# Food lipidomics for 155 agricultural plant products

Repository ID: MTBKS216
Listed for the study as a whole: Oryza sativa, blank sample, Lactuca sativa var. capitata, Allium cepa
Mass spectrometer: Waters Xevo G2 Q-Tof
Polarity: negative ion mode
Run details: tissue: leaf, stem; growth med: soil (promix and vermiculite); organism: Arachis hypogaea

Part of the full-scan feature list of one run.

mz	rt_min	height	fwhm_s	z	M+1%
309.2041	0.72	9.1e2	4	-	-
220.8429	0.72	3.3e2	1	-	-
106.0416	0.72	3.0e2	1	-	-
311.2203	0.72	4.0e2	3	-	-
178.9783	0.72	4.0e2	8	-	-
162.8396	0.72	3.3e2	5	-	-
324.7161	0.72	2.6e2	2	-	-
263.8953	0.73	5.0e2	1	-	-
257.8213	0.74	7.3e2	5	-	-
621.2589	0.74	3.0e2	2	-	-
162.8452	0.74	2.4e2	2	-	-
195.8106	0.75	7.1e2	17	-	-
134.8651	0.75	3.6e2	3	-	-
136.8639	0.75	2.2e2	2	-	-
142.8834	0.75	2.2e2	3	-	-
187.8595	0.75	6.7e2	1	-	-
162.8338	0.76	8.4e2	1	-	-
255.8239	0.76	6.2e2	6	-	-
199.8011	0.76	4.2e2	3	-	-
107.0237	0.76	3.4e2	2	-	-
293.1757	0.76	7.7e2	2	-	-
263.8841	0.77	2.8e2	1	-	-
223.8409	0.77	2.7e2	1	-	-
158.9772	0.77	2.6e2	3	-	-
160.8434	0.78	3.5e2	5	-	-
125.8737	0.78	3.1e2	4	-	-
307.1955	0.78	2.8e2	2	-	-
109.0443	0.79	6.5e2	1	-	-
206.9744	0.79	4.3e2	4	-	-
261.8912	0.79	3.0e2	2	-	-
321.1116	0.79	6.1e2	5	-	-
156.0572	0.80	2.4e2	3	-	-
109.0397	0.80	5.8e2	1	-	-
134.0370	0.80	3.2e2	2	-	-
197.8081	0.81	8.7e2	3	-	-
324.7120	0.81	2.6e2	3	-	-
158.9722	0.81	2.4e2	3	-	-
160.8423	0.82	5.1e2	3	-	-
311.2218	0.82	4.1e2	3	-	-
303.9379	0.82	3.4e2	4	-	-
